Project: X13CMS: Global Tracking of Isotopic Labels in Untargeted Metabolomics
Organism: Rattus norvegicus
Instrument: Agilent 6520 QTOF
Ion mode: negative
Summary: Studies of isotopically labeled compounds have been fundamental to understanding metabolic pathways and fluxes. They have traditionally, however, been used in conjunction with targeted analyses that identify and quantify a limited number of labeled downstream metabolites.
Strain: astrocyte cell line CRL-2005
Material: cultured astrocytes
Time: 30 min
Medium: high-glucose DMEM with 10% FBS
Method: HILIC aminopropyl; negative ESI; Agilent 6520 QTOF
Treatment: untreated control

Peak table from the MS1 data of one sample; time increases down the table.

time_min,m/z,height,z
17.92,693.995,4.8e3,-
17.92,529.991,4.3e3,-
17.92,779.919,3.3e3,-
17.92,1452.885,2.8e3,-
17.92,902.430,2.6e3,-
17.92,1423.890,2.4e3,-
17.92,954.456,2.3e3,-
17.93,585.947,3.9e3,-
17.93,1135.908,3.6e3,-
17.93,1219.905,2.7e3,-
17.93,657.992,2.6e3,-
17.93,1316.872,2.5e3,-
17.93,1265.913,2.5e3,-
17.93,1294.905,2.3e3,-
17.93,1534.881,2.3e3,-
17.95,996.944,7.8e3,1
17.95,914.450,3.3e3,1
17.95,1258.891,3.3e3,-
17.95,1102.961,3.2e3,-
17.95,809.920,3.1e3,-
17.95,777.921,2.9e3,-
17.95,1311.904,2.7e3,-
17.95,1119.933,2.5e3,-
17.95,1184.939,2.3e3,-
17.97,1066.954,4.4e3,-
17.97,1012.903,3.7e3,-
17.97,1176.908,3.3e3,-
17.97,803.470,2.7e3,-
17.97,1025.430,2.5e3,-
17.97,1001.931,2.5e3,-
17.97,1306.875,2.4e3,-
17.98,790.939,5.8e3,-
17.98,720.956,3.8e3,-
17.98,977.970,3.7e3,-
17.98,913.450,2.7e3,-
17.98,707.937,2.7e3,-
17.98,1323.910,2.6e3,1
17.98,1287.882,2.6e3,-
17.98,1328.871,2.6e3,1
17.98,837.946,2.5e3,-
17.98,1359.878,2.5e3,-
17.98,1400.866,2.3e3,-
18.00,1052.907,4.5e3,1
18.00,818.921,3.2e3,-
18.00,1247.890,3.0e3,1
18.00,761.458,2.6e3,-
18.00,1023.917,2.6e3,-
18.00,696.923,2.5e3,-
18.00,1000.888,2.5e3,-
18.00,1195.876,2.4e3,-
18.00,1212.929,2.4e3,-
18.00,1041.881,2.4e3,-
18.00,872.450,2.4e3,-
18.00,1171.922,2.4e3,-
18.00,1059.944,2.3e3,-
18.01,1218.913,4.5e3,-
18.01,901.922,4.4e3,-
18.01,1025.920,3.4e3,-
18.01,1270.904,2.9e3,-
18.01,984.431,2.7e3,-
18.01,736.916,2.6e3,-
18.01,702.967,2.6e3,-
18.01,967.948,2.4e3,-
18.03,972.905,6.6e3,-
18.03,1054.906,5.7e3,-
18.03,930.903,3.6e3,-
18.03,1206.901,3.2e3,-
18.03,587.944,3.1e3,-
18.03,891.923,2.9e3,-
18.03,1289.885,2.7e3,-
18.03,1164.884,2.6e3,1
18.03,1235.858,2.5e3,1
18.03,1205.876,2.4e3,-
18.03,985.954,2.4e3,-
18.03,1260.886,2.4e3,-
18.03,1153.878,2.3e3,-
18.03,762.456,2.3e3,-
18.03,949.936,2.3e3,-
18.04,611.991,4.7e3,-
18.04,915.952,3.7e3,-
18.04,943.925,3.6e3,-
18.04,1148.933,3.3e3,-
18.04,903.962,3.0e3,-
18.04,974.901,2.6e3,-
18.04,1234.873,2.5e3,-
18.06,609.990,1.2e4,-
18.06,860.926,4.9e3,2
18.06,819.920,4.6e3,-
18.06,779.930,3.3e3,-
18.06,1240.916,2.9e3,-
18.06,1264.905,2.8e3,-
18.06,1199.914,2.5e3,-
18.06,1346.878,2.4e3,-
18.06,750.439,2.4e3,-
18.06,1193.871,2.3e3,-
18.08,834.944,3.1e3,-
18.08,1177.902,2.8e3,-
18.08,844.936,2.6e3,-
18.08,1382.875,2.6e3,-
18.08,1130.919,2.2e3,-
18.09,807.909,4.5e3,-
18.09,971.910,4.4e3,-
18.09,892.903,3.3e3,-
18.09,1124.945,3.2e3,-
18.09,859.920,2.9e3,-
18.09,1001.888,2.8e3,-
18.09,965.946,2.7e3,-
18.09,837.921,2.6e3,-
18.09,1078.437,2.4e3,-
18.09,1014.903,2.3e3,-
18.11,692.057,8.8e3,-
18.11,447.983,4.1e3,-
18.11,1194.875,3.5e3,-
18.11,1288.884,3.1e3,-
18.11,896.958,3.1e3,-
18.11,1055.910,2.9e3,-
18.11,784.969,2.9e3,-
18.11,1102.944,2.8e3,-
18.11,1252.852,2.5e3,-
18.11,949.920,2.5e3,-
18.11,896.470,2.4e3,-
18.11,1044.929,2.4e3,-
18.11,1189.903,2.4e3,-
18.11,1247.860,2.4e3,-
18.11,707.934,2.4e3,-
18.11,931.411,2.3e3,2
18.12,1112.866,3.8e3,-
18.12,1276.863,3.4e3,-
18.12,708.934,3.3e3,-
18.12,880.974,3.0e3,-
18.12,1358.855,3.0e3,-
18.12,1089.928,2.8e3,-
18.12,1082.884,2.7e3,1
18.12,1013.414,2.6e3,-
18.12,1066.430,2.6e3,-
18.12,890.416,2.5e3,-
18.12,820.430,2.5e3,-
18.12,1088.897,2.3e3,-
18.12,1317.852,2.3e3,-
18.12,1275.869,2.3e3,-
18.12,754.887,2.3e3,-
18.14,445.986,1.2e4,-
18.14,888.906,7.0e3,-
18.14,848.901,3.8e3,-
18.14,946.862,2.9e3,-
18.14,94.979,2.5e3,-
18.14,1224.849,2.3e3,-
18.14,1152.863,2.3e3,-
18.15,890.905,8.4e3,1
18.15,861.920,4.0e3,2
18.15,669.969,3.7e3,-
18.15,1113.883,2.8e3,-
18.15,1206.911,2.7e3,-
18.15,943.429,2.7e3,-
18.15,918.881,2.6e3,-
18.15,791.444,2.5e3,-
18.15,1188.897,2.3e3,-
18.15,932.908,2.3e3,-
18.15,1110.865,2.3e3,-
18.17,808.904,1.0e4,-
18.17,1030.869,4.1e3,-
18.17,1176.884,2.6e3,-
18.17,1029.876,2.4e3,-
18.17,1316.852,2.3e3,-
18.18,749.966,7.3e3,-
18.18,778.927,4.5e3,2
18.18,810.902,4.2e3,-
18.18,919.906,2.9e3,-
18.18,959.885,2.8e3,-
18.18,696.924,2.6e3,-
18.18,918.890,2.5e3,-
18.18,916.941,2.5e3,-
18.18,199.979,2.4e3,-
18.18,1216.887,2.4e3,-
18.18,907.928,2.3e3,-
18.20,806.904,9.2e3,-
18.20,281.981,7.5e3,-
18.20,889.918,4.6e3,-
18.20,728.902,4.1e3,-
18.20,751.971,3.8e3,-
18.20,766.898,3.7e3,-
18.20,1013.893,2.9e3,1
18.20,877.882,2.9e3,-
18.20,836.891,2.8e3,-
18.20,849.410,2.4e3,2
18.20,903.427,2.3e3,-
18.22,973.916,3.3e3,-
18.22,925.936,3.1e3,-
18.22,760.814,2.9e3,-
18.22,962.945,2.8e3,-
18.22,1137.900,2.5e3,-
18.22,1236.856,2.4e3,-
18.23,342.931,4.6e3,-
18.23,725.929,4.2e3,-
18.23,588.941,3.9e3,-
18.23,867.930,3.0e3,-
18.23,1028.867,2.9e3,-
18.23,821.959,2.7e3,-
18.23,1170.838,2.4e3,-
18.23,808.412,2.3e3,-
18.25,724.902,1.0e4,-
18.25,807.926,4.7e3,-
18.25,948.864,4.6e3,-
18.25,809.927,3.7e3,-
18.25,727.927,3.1e3,-
18.25,814.955,2.7e3,-
18.25,1031.906,2.4e3,-
18.25,1242.895,2.3e3,-
18.26,749.978,7.2e3,-
18.26,320.970,4.7e3,-
18.26,529.986,4.4e3,-
18.26,669.977,3.9e3,-
18.26,506.938,3.6e3,-
18.26,961.970,3.0e3,-
18.26,1218.881,3.0e3,-
18.26,1032.863,2.5e3,-
18.26,1265.863,2.4e3,-
18.28,774.040,9.2e3,-
18.28,737.916,3.8e3,-
18.28,798.987,3.2e3,-
18.28,865.885,2.6e3,-
18.30,704.863,3.6e3,-
18.30,767.901,3.1e3,-
18.30,884.947,3.0e3,-
18.30,1001.886,2.4e3,2
18.30,1253.846,2.4e3,-
18.30,883.936,2.4e3,-
18.31,363.983,1.2e4,-
18.31,365.980,4.5e3,-
18.31,424.934,3.9e3,-
18.31,1031.887,2.8e3,-
18.31,283.978,2.5e3,-
18.31,1072.866,2.3e3,-
18.31,891.418,2.3e3,-
18.31,920.897,2.3e3,-
18.33,971.918,3.8e3,-
18.33,484.979,3.5e3,-
18.33,867.911,3.2e3,-
18.33,739.968,3.0e3,-
18.33,1206.882,2.4e3,-
18.33,879.405,2.3e3,-
18.34,117.975,8.4e3,-
18.34,670.943,3.8e3,-
18.34,678.814,3.2e3,-
18.34,943.907,2.5e3,-
18.34,423.939,2.5e3,-
18.34,1032.874,2.3e3,-
18.36,642.900,1.0e4,-
18.36,752.946,3.4e3,-
18.36,1006.823,2.6e3,-
18.36,881.033,2.3e3,-
18.37,726.902,1.1e4,-
18.37,784.862,6.9e3,-
18.37,866.863,5.3e3,-
18.37,283.054,4.1e3,-
18.37,646.901,3.9e3,-
18.37,506.010,3.9e3,-
18.37,587.991,3.8e3,-
18.37,984.950,2.9e3,-
18.37,61.020,2.4e3,-
18.37,1113.862,2.3e3,-
18.37,696.914,2.3e3,-
18.39,856.016,5.3e3,-
18.39,868.864,3.1e3,-
18.39,505.940,2.6e3,-
18.39,837.878,2.6e3,-
18.40,402.975,4.4e3,-
18.40,819.898,2.7e3,-
18.40,1088.823,2.4e3,-
18.40,575.980,2.3e3,-
18.42,749.994,6.6e3,-
18.42,864.863,3.9e3,-
18.42,564.898,3.7e3,-
18.42,1078.909,2.7e3,-
18.42,821.943,2.6e3,-
18.43,782.861,4.9e3,-
18.43,622.857,3.1e3,-
18.43,1030.857,3.0e3,-
18.43,1076.921,2.8e3,-
18.43,657.978,2.8e3,-
18.43,260.928,2.4e3,-
18.43,837.890,2.3e3,-
18.43,456.857,2.3e3,-
18.45,644.900,9.8e3,-
18.45,717.008,4.0e3,-
18.45,807.936,4.0e3,-
18.45,421.942,3.5e3,-
18.45,903.926,2.8e3,-
18.45,761.912,2.7e3,-
18.45,737.897,2.7e3,-
18.45,950.867,2.6e3,-
18.45,974.887,2.4e3,-
18.47,504.016,9.6e3,-
18.47,586.012,8.1e3,-
18.47,668.004,7.7e3,-
18.47,938.956,3.4e3,-
18.47,783.895,2.6e3,-
18.47,901.886,2.5e3,-
18.48,702.858,7.4e3,-
18.48,447.057,7.3e3,-
18.48,563.968,3.3e3,-
18.48,752.937,2.9e3,-
18.48,739.948,2.8e3,-
18.48,949.899,2.6e3,-
18.48,789.950,2.5e3,-
18.50,588.001,3.8e3,-
18.50,727.939,3.4e3,-
18.50,842.821,3.0e3,-
18.50,485.032,2.3e3,-
18.51,562.898,9.1e3,-
18.51,725.946,4.5e3,-
18.51,927.924,2.4e3,-
18.53,560.898,9.4e3,-
18.53,845.941,3.3e3,-
18.53,253.033,3.1e3,-
18.53,763.957,3.0e3,-
18.53,812.013,2.9e3,-
18.53,924.821,2.7e3,-
18.53,834.924,2.7e3,-
18.53,847.925,2.3e3,-
18.56,786.867,4.2e3,-
18.56,645.959,3.6e3,-
18.56,681.977,3.6e3,-
18.56,717.032,3.1e3,-
18.58,258.930,1.2e4,-
18.58,618.856,4.4e3,-
18.58,761.886,2.8e3,-
18.58,925.880,2.5e3,-
18.58,707.973,2.5e3,-
18.59,422.015,1.1e4,-
18.59,119.041,9.4e3,-
18.59,447.054,6.9e3,-
18.59,700.859,5.0e3,-
18.59,643.961,4.1e3,-
18.59,635.032,3.9e3,-
18.59,704.858,3.9e3,-
18.59,812.022,3.5e3,-
18.59,785.909,3.3e3,-
18.59,821.914,3.0e3,-
18.59,683.938,2.7e3,-
18.59,869.950,2.6e3,-
18.59,825.870,2.4e3,-
18.61,648.038,7.9e3,-
18.61,553.026,4.2e3,-
18.61,339.939,3.0e3,-
18.61,938.934,2.6e3,-
18.61,765.937,2.4e3,-
18.62,566.038,9.7e3,-
18.62,478.896,7.7e3,-
18.62,730.037,6.4e3,1
18.62,541.994,6.4e3,-
18.62,705.992,5.5e3,-
18.62,342.010,4.0e3,-
18.62,903.894,2.5e3,-
18.62,996.902,2.3e3,-
18.64,424.012,4.5e3,-
18.64,643.971,4.4e3,-
18.64,587.090,2.9e3,-
18.64,843.886,2.4e3,-
18.64,575.979,2.4e3,-
18.64,880.922,2.3e3,-
18.65,480.896,7.3e3,-
18.65,623.994,6.4e3,-
18.65,174.930,4.8e3,-
18.65,283.053,4.5e3,-
18.65,600.018,3.7e3,-
18.65,763.952,3.4e3,-
18.65,703.904,2.8e3,-
18.65,679.881,2.4e3,-
18.67,459.992,6.6e3,-
18.67,436.019,5.2e3,1
18.67,499.039,3.5e3,-
18.67,758.822,3.1e3,-
18.67,214.008,3.0e3,-
18.67,948.849,2.7e3,-
18.67,812.005,2.5e3,-
18.67,625.989,2.5e3,-
18.68,340.013,9.6e3,-
18.68,335.033,4.4e3,-
18.68,517.951,4.0e3,-
18.68,599.950,4.0e3,-
18.68,786.857,3.6e3,-
18.68,914.915,3.0e3,-
18.68,601.946,2.9e3,-
18.68,683.948,2.9e3,-
18.68,403.032,2.9e3,-
18.68,669.092,2.7e3,-
18.68,765.928,2.5e3,-
18.68,581.041,2.4e3,-
18.68,261.057,2.3e3,-
18.70,354.018,5.6e3,-
18.70,643.969,4.5e3,-
18.70,318.886,4.4e3,-
18.70,760.820,4.0e3,-
18.70,622.857,3.4e3,-
18.70,831.964,3.1e3,-
18.70,217.028,2.5e3,-
18.70,881.855,2.3e3,-
18.72,484.037,1.2e4,-
18.72,377.992,7.5e3,-
